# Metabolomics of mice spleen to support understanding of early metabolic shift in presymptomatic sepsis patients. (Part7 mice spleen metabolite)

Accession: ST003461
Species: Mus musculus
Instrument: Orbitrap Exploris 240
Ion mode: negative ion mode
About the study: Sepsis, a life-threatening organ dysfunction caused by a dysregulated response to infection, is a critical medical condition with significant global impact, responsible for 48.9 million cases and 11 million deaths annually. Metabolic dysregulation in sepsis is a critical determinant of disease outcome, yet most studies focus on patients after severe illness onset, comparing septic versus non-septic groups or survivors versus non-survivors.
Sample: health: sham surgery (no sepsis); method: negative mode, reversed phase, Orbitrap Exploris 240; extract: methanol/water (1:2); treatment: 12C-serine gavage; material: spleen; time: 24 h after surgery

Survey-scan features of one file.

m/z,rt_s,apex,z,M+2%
157.899,522,2.1e5,-,-
226.892,522,1.5e5,-,-
219.863,522,1.5e5,-,-
91.912,522,1.4e5,-,-
214.867,522,1.3e5,-,-
238.937,522,1.1e5,-,-
458.161,522,9.4e4,-,-
241.914,522,7.5e4,-,-
448.132,522,7.2e4,-,-
200.859,522,6.8e4,-,-
183.856,522,6.2e4,-,-
143.935,522,1.5e5,-,-
223.901,522,1.1e5,-,-
293.885,522,9.8e4,-,-
656.715,522,8.5e4,-,-
102.934,522,8.5e4,-,-
253.919,523,1.7e5,-,-
406.847,523,6.7e4,-,-
754.740,523,6.0e4,-,-
324.835,523,5.9e4,-,-
204.018,523,5.8e4,-,-
238.875,524,3.1e5,-,-
248.904,524,2.7e5,-,-
279.905,524,1.8e5,-,-
349.836,524,1.7e5,-,-
190.933,524,6.4e4,-,-
192.993,524,3.8e5,-,-
175.910,525,6.6e4,-,-
615.268,528,2.2e5,1,-
559.176,528,1.7e5,-,-
569.206,528,1.5e5,-,-
761.198,528,1.4e5,-,-
157.931,528,1.2e5,-,-
390.906,528,1.1e5,-,-
793.136,528,1.1e5,-,-
300.920,528,8.4e4,-,-
544.204,528,8.1e4,-,-
101.981,528,6.6e4,-,-
655.166,528,6.0e4,-,-
536.171,528,4.8e5,1,53
540.234,528,4.0e5,1,16
579.218,528,3.1e5,1,-
421.227,528,3.0e5,1,-
923.544,528,2.8e5,1,-
501.202,528,2.1e5,-,-
410.299,528,1.9e5,-,-
725.148,528,1.7e5,1,41
265.148,528,1.6e5,-,-
469.264,528,1.4e5,-,-
496.285,528,1.4e5,-,-
598.240,528,1.4e5,-,-
197.963,528,1.3e5,-,-
565.239,528,1.3e5,-,-
560.183,528,1.2e5,-,-
523.289,528,1.2e5,-,-
620.223,528,1.2e5,1,-
203.087,528,1.0e5,-,-
687.194,528,9.0e4,-,-
494.228,528,8.9e4,-,-
647.132,528,8.8e4,-,-
569.306,528,7.6e4,-,-
615.193,528,7.0e4,-,-
572.147,528,6.8e4,-,-
509.236,528,6.2e4,-,-
455.313,528,6.1e4,-,-
669.161,528,5.9e4,-,-
657.161,529,5.2e5,1,21
552.234,529,4.5e5,1,34
102.949,529,4.0e5,-,-
912.507,529,3.5e5,1,44
541.264,529,3.1e5,1,46
693.211,529,3.0e5,1,30
403.953,529,2.6e5,1,-
559.236,529,2.4e5,1,26
456.304,529,1.9e5,-,-
609.251,529,1.9e5,-,-
539.173,529,1.9e5,-,-
913.586,529,1.9e5,-,-
527.276,529,1.8e5,1,-
188.941,529,1.6e5,-,-
255.929,529,1.6e5,-,-
555.196,529,1.5e5,-,-
624.215,529,1.5e5,-,-
647.206,529,1.5e5,-,-
703.167,529,1.4e5,-,-
110.976,529,1.4e5,-,-
557.197,529,1.2e5,-,-
715.200,529,1.2e5,1,-
555.239,529,1.1e5,-,-
554.197,529,1.1e5,-,-
551.197,529,1.0e5,-,-
561.174,529,9.4e4,1,-
692.204,529,9.2e4,-,-
755.181,529,7.6e4,-,-
313.164,529,7.3e4,-,-
357.911,529,7.1e4,-,-
611.155,529,6.7e4,-,-
705.168,529,6.3e4,-,-
442.166,529,6.3e4,-,-
574.226,529,6.1e4,-,-
142.944,529,6.1e4,-,-
495.267,529,6.0e4,-,-
745.225,529,5.8e4,-,-
548.195,529,2.4e5,1,-
455.188,529,1.0e5,-,-
677.238,529,1.0e5,-,-
570.211,529,9.5e4,-,-
683.255,529,7.8e4,-,-
92.920,530,1.1e5,-,-
393.250,530,1.0e5,-,-
229.937,530,9.5e4,-,-
573.218,530,5.8e4,-,-
446.161,531,1.9e5,-,-
436.132,531,1.5e5,-,-
394.152,531,1.0e5,-,-
445.149,531,7.6e4,-,-
377.162,532,8.8e4,-,-
102.934,534,6.4e4,-,-
544.997,536,1.4e5,-,-
530.025,536,7.9e4,-,-
600.007,536,6.1e4,-,-
223.901,537,1.1e5,-,-
447.144,537,1.1e5,-,-
525.087,537,1.0e5,-,-
379.156,538,2.5e5,1,-
123.902,538,1.9e5,-,-
396.146,538,1.0e5,-,-
593.074,538,7.2e4,-,-
515.131,538,5.9e4,-,-
457.099,539,1.0e5,-,-
661.062,539,7.3e4,-,-
219.951,541,9.2e4,-,-
462.878,541,8.6e4,-,-
408.101,543,2.1e5,-,-
418.130,543,1.4e5,-,-
398.072,543,9.1e4,-,-
431.108,543,6.5e4,-,-
421.078,543,6.3e4,-,-
421.188,544,6.7e4,-,-
489.175,544,6.1e4,-,-
410.098,544,5.9e4,-,-
393.250,545,4.1e5,1,-
495.116,545,2.3e5,1,46
482.138,545,1.2e5,1,32
417.208,545,5.9e4,-,-
383.221,545,5.8e4,-,-
472.109,545,4.6e5,1,70
459.139,545,2.2e5,1,-
514.148,545,1.4e5,-,-
738.022,545,6.8e4,-,-
223.901,547,9.5e4,-,-
542.249,548,7.8e4,-,-
443.332,549,1.5e5,-,-
532.220,549,1.0e5,-,-
133.907,551,1.4e5,-,-
489.214,551,1.8e5,1,-
557.202,551,1.1e5,-,-
506.205,551,1.1e5,-,-
567.158,551,8.5e4,-,-
102.934,551,6.8e4,-,-
421.078,556,1.9e5,-,-
709.991,556,1.6e5,1,30
373.204,556,1.3e5,-,-
510.133,556,1.1e5,-,-
699.962,556,1.1e5,-,-
480.103,556,8.8e4,-,-
520.162,556,8.7e4,-,-
402.066,556,7.7e4,-,-
423.075,556,7.5e4,-,-
461.179,556,6.1e4,-,-
447.093,556,5.9e4,-,-
564.061,556,5.9e4,-,-
408.101,556,3.7e5,1,31
418.130,556,1.0e5,-,-
431.107,556,8.6e4,-,-
470.074,556,7.7e4,-,-
434.049,556,6.7e4,-,-
219.951,557,8.4e4,-,-
619.289,558,1.0e5,-,-
250.145,558,7.5e4,-,-
102.934,559,6.8e4,-,-
371.292,559,6.2e4,-,-
485.279,561,4.1e5,1,-
219.951,564,7.9e4,-,-
378.157,565,6.6e4,-,-
529.306,566,2.8e5,1,-
544.268,566,1.0e5,-,-
361.166,566,7.4e4,-,-
482.166,566,1.4e5,1,54
492.195,566,1.0e5,-,-
393.172,567,3.1e5,1,-
539.102,567,1.0e5,-,-
471.115,567,1.0e5,-,-
607.090,567,8.0e4,-,-
102.933,567,6.8e4,-,-
461.160,568,1.3e5,-,-
410.162,568,1.0e5,-,-
675.078,568,8.6e4,-,-
573.332,569,2.1e5,1,-
102.934,570,6.6e4,-,-
617.358,572,9.8e4,1,-
219.952,574,8.9e4,-,-
666.060,574,6.2e4,-,-
538.316,575,7.6e4,-,-
661.385,575,7.3e4,-,-
223.901,577,1.3e5,-,-
102.934,577,7.0e4,-,-
705.410,577,6.6e4,-,-
219.951,579,8.5e4,-,-
175.961,580,6.0e4,-,-
102.934,581,7.3e4,-,-
462.878,581,1.2e5,-,-
223.901,586,1.1e5,-,-
219.951,587,9.3e4,-,-
102.934,587,8.4e4,-,-
339.807,588,6.0e4,-,-
102.934,591,8.8e4,-,-
219.951,597,1.1e5,-,-
612.331,598,1.0e5,1,-
606.039,599,4.0e5,1,37
596.010,599,2.1e5,1,55
564.331,602,3.4e5,1,-
407.187,602,1.4e5,1,-
195.874,602,9.5e4,-,-
656.319,602,7.0e4,-,-
475.175,602,6.1e4,-,-
328.098,603,2.8e5,-,-
102.934,603,7.2e4,-,-
223.902,603,1.1e5,-,-
341.075,603,7.2e4,-,-
390.098,603,6.2e4,-,-
380.070,603,5.8e4,-,-
219.951,607,9.1e4,-,-
102.934,607,7.9e4,-,-
223.901,609,1.1e5,-,-
381.232,615,4.4e5,1,-
134.895,616,9.7e4,-,-
121.905,616,7.0e4,-,-
219.951,617,9.6e4,-,-
102.934,617,7.5e4,-,-
747.692,621,5.9e4,-,-
219.951,623,9.1e4,-,-
102.934,627,7.4e4,-,-
425.258,628,2.8e5,1,-
123.902,628,2.3e5,-,-
102.934,630,8.1e4,-,-
470.838,632,8.1e4,-,-
223.902,633,1.3e5,-,-
469.284,636,1.5e5,1,-
513.311,643,1.1e5,-,-
102.934,643,1.0e5,-,-
219.951,644,1.1e5,-,-
212.911,646,9.5e4,-,-
200.859,646,7.9e4,-,-
241.914,647,5.9e4,-,-
321.210,648,9.6e4,-,-
219.951,657,9.9e4,-,-
102.933,657,9.4e4,-,-
175.962,657,6.7e4,-,-
102.933,661,7.1e4,-,-
223.902,666,1.3e5,-,-
102.933,672,6.7e4,-,-
102.934,674,7.7e4,-,-
183.856,676,8.3e4,-,-
200.859,676,7.9e4,-,-
219.951,677,9.9e4,-,-
223.901,683,1.4e5,-,-
102.934,686,7.5e4,-,-
219.951,689,1.2e5,-,-
212.921,689,5.9e4,-,-
223.902,691,1.1e5,-,-
123.902,697,2.4e5,-,-
200.859,697,1.1e5,-,-
102.934,697,7.9e4,-,-
241.914,697,6.8e4,-,-
127.942,697,5.8e4,-,-
622.707,699,5.8e4,-,-
223.901,703,1.4e5,-,-
670.029,705,6.1e4,-,-
680.058,706,1.2e5,1,-
200.859,707,1.1e5,-,-
83.931,707,7.3e4,-,-
102.934,709,7.7e4,-,-
102.933,714,6.1e4,-,-
209.923,714,8.3e4,-,-
219.950,717,8.8e4,-,-
102.934,720,7.6e4,-,-
219.951,722,1.2e5,-,-
102.933,724,9.2e4,-,-
99.926,726,1.7e5,-,-
219.951,726,1.2e5,-,-
134.895,726,1.1e5,-,-
200.859,726,7.5e4,-,-
147.947,726,5.8e4,-,-
102.934,726,8.1e4,-,-
223.901,728,1.2e5,-,-
219.951,736,1.2e5,-,-
212.921,736,6.0e4,-,-
127.942,736,5.9e4,-,-
223.901,737,1.4e5,-,-
219.951,741,1.6e5,-,-
191.932,741,5.8e4,-,-
102.934,744,7.6e4,-,-
464.164,745,8.1e4,-,-
158.939,746,6.1e4,-,-
102.934,751,8.2e4,-,-
223.901,751,1.1e5,-,-
123.902,757,2.7e5,-,-
133.907,757,2.0e5,-,-
175.961,757,5.8e4,-,-
102.934,758,8.7e4,-,-
219.951,764,1.3e5,-,-
223.901,764,1.2e5,-,-
102.934,765,7.8e4,-,-
102.933,774,6.0e4,-,-
102.934,776,7.9e4,-,-
454.135,781,2.2e5,1,69
464.164,781,1.7e5,1,38
474.192,781,1.1e5,-,-
477.142,781,8.2e4,-,-
766.053,781,6.0e4,-,-
212.911,786,1.2e5,-,-
223.901,786,1.2e5,-,-
145.923,786,1.0e5,-,-
200.859,786,9.8e4,-,-
102.934,788,8.7e4,-,-
462.878,789,8.6e4,-,-
223.901,795,1.4e5,-,-
83.931,796,6.5e4,-,-
223.901,803,1.3e5,-,-
102.934,804,8.3e4,-,-
102.949,805,4.2e5,-,-
308.864,808,5.9e4,-,-
219.951,809,1.7e5,-,-
212.921,809,6.9e4,-,-
102.934,813,7.7e4,-,-
223.902,814,1.3e5,-,-
462.878,821,6.7e4,-,-
223.902,822,1.4e5,-,-
102.934,828,9.2e4,-,-
212.921,832,6.0e4,-,-
102.934,835,7.7e4,-,-
304.915,836,6.1e4,-,-
219.950,839,9.8e4,-,-
223.901,842,1.3e5,-,-
462.878,843,7.6e4,-,-
102.933,844,6.2e4,-,-
219.951,845,1.3e5,-,-
102.934,849,8.1e4,-,-
219.951,851,1.6e5,-,-
102.933,851,6.7e4,-,-
738.768,853,6.2e4,-,-
304.915,855,6.7e4,-,-
241.914,856,7.1e4,-,-
102.934,859,9.2e4,-,-
466.161,864,6.0e4,-,-
223.901,865,1.2e5,-,-
464.164,865,2.0e5,-,-
460.213,865,1.6e5,1,-
383.190,865,1.3e5,-,-
474.193,866,3.2e5,1,-
425.170,866,2.4e5,1,-
402.163,866,1.4e5,-,-
470.198,866,8.6e4,1,-
454.135,866,1.4e5,1,-
487.170,866,7.4e4,-,-
444.106,867,7.0e4,-,-
445.239,867,6.2e4,-,-
450.184,868,1.3e5,-,-
575.125,868,5.8e4,-,-
456.132,868,8.6e4,-,-
473.191,868,6.4e4,-,-
501.155,868,6.0e4,-,-
503.156,869,7.0e4,-,-
223.902,871,1.5e5,-,-
219.951,884,1.4e5,-,-
223.901,887,1.2e5,-,-
219.951,889,1.1e5,-,-
200.859,897,9.5e4,-,-
